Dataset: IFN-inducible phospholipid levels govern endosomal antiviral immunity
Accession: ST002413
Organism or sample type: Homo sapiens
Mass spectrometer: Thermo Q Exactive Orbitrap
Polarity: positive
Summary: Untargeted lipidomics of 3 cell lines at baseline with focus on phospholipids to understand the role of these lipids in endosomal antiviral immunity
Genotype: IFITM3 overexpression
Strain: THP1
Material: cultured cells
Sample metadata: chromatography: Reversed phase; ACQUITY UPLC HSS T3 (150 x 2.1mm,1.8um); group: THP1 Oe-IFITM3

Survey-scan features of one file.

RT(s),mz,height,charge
286,568.388,2.0e4,2
286,335.126,1.2e4,-
287,620.437,3.5e4,1
288,528.411,3.9e4,-
288,313.143,3.9e4,1
289,546.374,3.4e4,2
289,141.133,1.5e4,-
289,184.079,9.6e3,-
289,468.309,4.4e4,-
289,212.237,1.8e4,-
289,190.050,1.4e4,-
289,401.341,9.1e3,-
291,524.361,2.9e4,2
291,150.027,2.3e4,-
291,158.118,9.3e3,-
291,279.159,3.0e5,1
291,301.141,6.4e4,1
291,576.411,3.9e4,-
291,542.324,2.3e4,-
291,167.034,1.8e4,-
291,366.264,1.6e4,-
291,223.097,1.3e4,-
291,299.258,1.1e4,-
291,1030.689,1.1e4,-
291,481.338,1.1e4,-
291,157.097,9.5e3,-
293,484.385,3.9e4,1
293,502.850,2.4e4,2
293,986.662,1.9e4,1
295,300.290,6.8e4,1
295,358.343,9.0e3,-
296,480.335,5.4e4,2
296,371.163,4.5e4,1
296,502.348,3.6e4,-
296,532.385,3.5e4,-
296,443.305,1.1e4,-
297,371.327,2.1e5,1
297,440.358,5.3e4,-
297,942.636,4.6e4,1
297,268.264,4.0e4,-
297,429.380,2.7e4,-
297,433.005,1.2e4,-
297,578.904,9.1e3,-
298,458.322,4.8e4,2
298,412.321,2.3e4,-
298,183.183,2.1e4,-
298,610.372,1.2e4,-
298,200.201,1.0e4,-
300,898.610,7.2e4,1
300,159.042,3.4e4,-
300,267.172,1.3e5,1
300,354.277,2.4e4,-
300,368.292,2.3e4,-
300,211.110,1.6e4,-
300,325.226,1.1e4,-
300,718.532,1.0e4,-
302,149.023,2.8e5,-
302,478.322,1.5e5,1
302,399.251,1.2e5,1
302,209.081,9.5e4,1
302,205.086,6.2e4,-
302,457.304,6.1e4,-
302,191.070,5.8e4,-
302,486.356,4.7e4,-
302,500.371,3.8e4,-
302,488.358,3.3e4,-
302,500.277,3.0e4,-
302,436.309,2.4e4,2
302,180.904,1.0e4,-
302,854.584,1.3e5,1
302,542.324,1.3e5,1
302,396.332,4.5e4,-
302,311.222,4.1e4,-
302,528.293,2.5e4,-
302,328.248,2.1e4,-
302,255.159,1.7e4,-
304,518.324,8.1e4,1
304,242.284,1.7e4,-
304,341.305,9.9e3,-
304,468.309,9.1e4,1
306,810.557,2.1e5,1
306,444.332,3.6e4,-
306,485.359,2.3e4,-
308,494.325,4.8e4,-
308,335.279,3.3e4,-
308,570.341,1.7e4,-
308,787.460,1.1e4,-
309,352.306,2.5e4,-
309,393.332,1.3e4,-
309,186.912,1.1e4,-
310,766.531,3.1e5,1
310,655.316,5.0e4,-
310,398.327,2.4e4,-
310,743.434,1.4e4,1
310,763.531,8.8e3,-
311,500.277,1.2e5,1
311,419.316,1.3e4,-
311,441.332,3.3e4,-
311,400.306,3.3e4,-
311,528.294,2.9e4,-
311,162.128,1.9e4,-
311,630.479,1.5e4,-
311,162.009,9.2e3,-
313,476.277,1.7e4,-
313,183.177,9.8e3,-
313,263.237,9.6e3,-
313,171.177,9.0e3,-
315,604.384,1.5e5,1
315,609.340,1.1e5,1
315,625.314,3.1e4,-
315,235.233,1.5e4,-
315,291.253,3.0e4,-
315,308.280,1.8e4,-
315,496.900,9.8e3,-
315,185.192,9.3e3,-
316,141.134,1.1e4,-
316,183.179,1.1e4,-
317,347.363,1.1e5,-
317,361.379,3.1e4,-
317,655.382,2.1e4,-
317,586.452,1.6e4,-
317,639.408,1.5e4,-
317,452.277,1.5e4,-
317,683.434,1.2e4,-
318,333.348,4.5e4,1
318,397.306,2.1e4,-
318,699.408,1.4e4,-
318,184.183,9.9e3,-
319,268.263,4.0e4,-
319,356.280,3.1e4,-
319,339.289,2.4e4,-
319,288.290,1.3e4,-
320,494.324,2.0e5,1
320,524.298,3.4e4,-
321,132.142,4.0e4,-
321,542.426,1.8e4,-
321,386.326,1.1e4,-
321,127.128,1.0e4,-
322,200.237,3.3e4,-
322,247.227,1.6e4,-
322,248.232,9.6e3,-
324,385.178,3.7e4,1
324,318.300,1.8e4,-
324,312.253,1.6e4,-
324,482.324,9.7e3,-
326,498.400,2.0e4,-
326,364.342,1.9e4,-
326,444.299,1.9e4,-
326,347.316,1.7e4,-
326,488.325,2.9e4,-
326,528.293,2.7e4,-
326,595.382,2.6e4,-
326,611.356,2.5e4,-
326,348.367,2.4e4,-
326,496.421,1.6e4,-
326,426.261,1.4e4,-
326,631.453,1.2e4,-
326,540.447,1.1e4,-
327,298.347,6.4e4,1
327,820.598,1.7e4,-
327,556.288,1.5e4,-
327,545.344,9.8e3,-
328,141.134,1.1e4,-
329,520.340,1.2e5,1
329,339.289,1.7e4,-
329,223.064,1.4e4,-
330,452.277,6.4e4,1
330,688.520,5.7e4,-
330,511.304,3.9e4,-
330,776.573,2.7e4,1
330,567.329,2.4e4,-
330,493.293,2.3e4,-
330,780.546,9.4e3,-
331,551.356,3.1e4,1
331,454.374,1.6e4,-
331,578.904,9.4e3,-
331,572.454,9.1e3,-
332,568.340,6.1e4,-
332,587.427,2.4e4,-
332,410.348,1.2e4,-
332,428.385,1.1e4,-
333,434.384,1.2e4,-
333,736.520,9.6e3,-
333,187.144,9.4e3,-
333,544.404,1.6e4,-
333,155.118,1.5e4,-
333,456.337,9.1e3,-
335,507.330,6.3e4,-
335,732.547,3.9e4,1
335,523.304,2.2e4,-
335,441.320,1.8e4,-
335,692.494,1.2e4,-
335,169.134,1.1e4,-
335,192.138,9.9e3,-
337,543.401,4.6e4,-
337,403.233,1.4e4,-
337,604.406,1.3e4,-
338,544.340,6.9e4,1
338,666.434,5.3e4,1
338,452.277,4.2e4,1
338,502.293,2.6e4,-
338,435.251,2.0e4,-
338,689.524,1.9e4,-
339,478.293,3.7e4,-
339,648.468,1.4e4,-
339,462.342,1.2e4,-
339,470.351,1.1e4,-
341,499.374,1.3e5,1
341,526.293,5.7e4,-
341,542.322,3.5e4,-
341,479.277,1.6e4,-
341,486.379,1.5e4,-
341,197.210,9.3e3,-
342,390.358,1.8e4,-
342,528.426,1.7e4,-
342,141.133,1.5e4,-
342,458.348,2.9e5,1
342,644.494,8.5e4,1
342,132.133,2.4e4,-
342,448.338,9.7e3,-
344,463.303,6.2e4,1
344,197.192,1.7e4,-
344,369.125,9.7e3,-
344,288.290,2.3e4,-
344,466.330,2.1e4,-
346,600.468,1.1e5,1
346,604.442,1.2e4,-
346,426.324,9.3e3,-
348,502.293,8.2e4,1
348,346.332,1.7e4,-
348,370.331,9.8e3,-
348,414.321,1.2e5,1
348,397.295,3.5e4,-
348,176.139,3.5e4,-
348,834.615,2.6e4,1
348,484.400,2.2e4,-
348,560.416,1.2e4,-
348,375.251,1.2e4,-
348,270.206,9.5e3,-
348,452.322,9.4e3,-
349,455.348,1.5e5,1
349,478.293,1.4e5,1
349,419.277,4.2e4,1
349,790.588,4.0e4,1
349,197.210,1.3e4,-
350,570.356,4.3e4,-
351,141.133,1.5e4,-
352,556.442,1.5e5,1
352,508.340,3.7e4,1
352,259.097,9.1e3,-
353,352.263,3.6e4,1
353,412.324,1.3e4,-
353,199.169,1.1e4,-
353,400.342,2.5e5,1
353,746.562,6.1e4,1
353,197.192,1.8e4,-
353,132.134,1.6e4,-
353,129.102,1.5e4,-
353,197.154,1.1e4,-
355,496.340,1.0e5,1
355,370.295,5.7e4,1
355,302.305,4.2e4,1
355,426.369,1.6e4,-
355,156.160,1.0e4,-
357,512.416,1.9e5,1
357,411.322,4.6e4,-
357,183.175,1.1e4,-
357,186.149,9.8e3,-
357,141.527,1.1e4,-
358,702.536,9.5e4,1
358,528.309,5.2e4,-
358,475.297,4.8e4,1
358,492.324,2.8e4,-
358,197.211,1.7e4,-
358,235.250,1.1e4,-
358,227.128,9.5e3,-
358,169.177,8.9e3,-
361,632.436,1.0e4,-
361,219.054,1.0e4,-
362,209.201,2.8e5,1
362,468.390,1.9e5,1
362,658.510,1.4e5,1
362,583.324,8.1e4,1
362,601.335,5.2e4,-
362,546.356,4.8e4,1
362,341.305,2.7e4,-
362,328.321,2.5e4,-
362,473.345,1.9e4,-
362,623.317,1.4e4,-
362,326.269,1.0e4,-
364,526.314,1.1e5,1
364,399.358,6.2e4,-
364,197.192,2.0e4,-
364,457.411,1.2e4,-
364,277.176,1.3e4,-
364,594.376,1.2e4,-
366,127.127,1.2e4,-
366,198.205,3.1e5,1
366,614.484,1.9e5,1
366,524.335,3.7e4,-
368,426.357,1.7e5,1
368,424.363,1.2e5,1
368,518.322,3.7e4,-
368,429.319,3.1e4,-
368,465.390,2.6e4,-
368,407.337,1.2e4,-
368,127.128,1.1e4,-
369,369.336,3.5e4,-
369,544.337,2.0e4,-
369,197.211,1.5e4,-
370,522.356,2.9e5,1
370,504.309,2.5e4,-
371,197.194,1.8e4,-
371,211.217,1.8e4,-
372,570.458,2.8e5,1
372,198.199,1.5e4,-
373,848.629,1.4e4,-
375,421.363,3.8e4,-
375,380.337,4.4e4,1
375,363.310,3.4e4,-
375,476.358,2.7e4,1
375,441.320,1.9e4,-
375,385.292,1.8e4,-
375,414.358,1.4e4,-
377,454.293,8.8e4,-
377,804.604,2.9e4,1
377,547.361,1.9e4,-
377,141.133,1.7e4,-
377,227.201,1.4e4,-
377,531.387,1.0e4,-
378,550.350,2.0e4,1
378,144.928,1.1e4,-
379,480.309,7.4e4,-
379,760.580,4.3e4,-
379,421.271,1.7e4,-
379,191.154,1.1e4,-
379,259.097,9.6e3,-
381,544.338,7.3e4,-
382,251.047,3.5e4,-
382,538.350,1.0e4,-
382,326.378,2.5e5,1
382,300.290,5.7e4,-
382,282.279,5.3e4,1
382,319.284,2.6e4,-
382,336.311,1.8e4,-
382,523.432,1.6e4,-
382,503.335,1.6e4,-
382,496.900,1.1e4,-
382,421.225,1.0e4,-
382,384.358,9.1e3,-
384,377.337,1.6e4,-
384,231.186,9.9e3,-
384,716.552,6.3e4,1
384,128.954,3.7e4,-
384,487.361,2.5e4,-
384,512.335,1.3e4,-
386,412.390,4.0e4,1
386,132.143,3.1e4,-
386,197.211,1.2e4,-
386,235.250,1.1e4,-
386,214.180,9.4e3,-
386,336.326,7.0e4,1
386,480.346,4.5e4,-
386,392.313,2.6e4,-
386,376.319,1.5e4,-
386,510.356,1.1e4,-
388,428.385,9.4e4,1
388,508.304,3.3e4,-
388,554.426,1.3e4,-
388,457.436,1.1e4,-
388,244.932,9.5e3,-
389,480.309,1.9e5,1
389,464.358,2.1e4,-
389,249.243,1.3e4,-
390,672.526,9.9e4,1
390,402.358,4.8e4,1
390,502.290,2.0e4,-
390,505.384,1.4e4,-
390,127.128,1.2e4,-
390,220.971,1.1e4,-
391,438.379,2.4e5,1
391,479.406,6.6e4,1
391,275.258,1.4e4,-
391,459.308,1.4e4,-
391,346.332,1.2e4,-
391,421.352,1.1e4,-
392,443.334,7.7e4,1
392,508.457,1.5e4,-
392,684.396,1.3e4,-
392,148.112,1.2e4,-
392,259.097,9.1e3,-
392,490.373,9.0e3,-
393,439.426,1.4e4,-
393,197.210,1.2e4,-
393,410.374,1.5e5,1
393,352.321,7.2e4,1
393,480.346,5.1e4,-
393,374.303,2.1e4,-
393,141.091,9.2e3,-
395,482.361,2.5e5,1
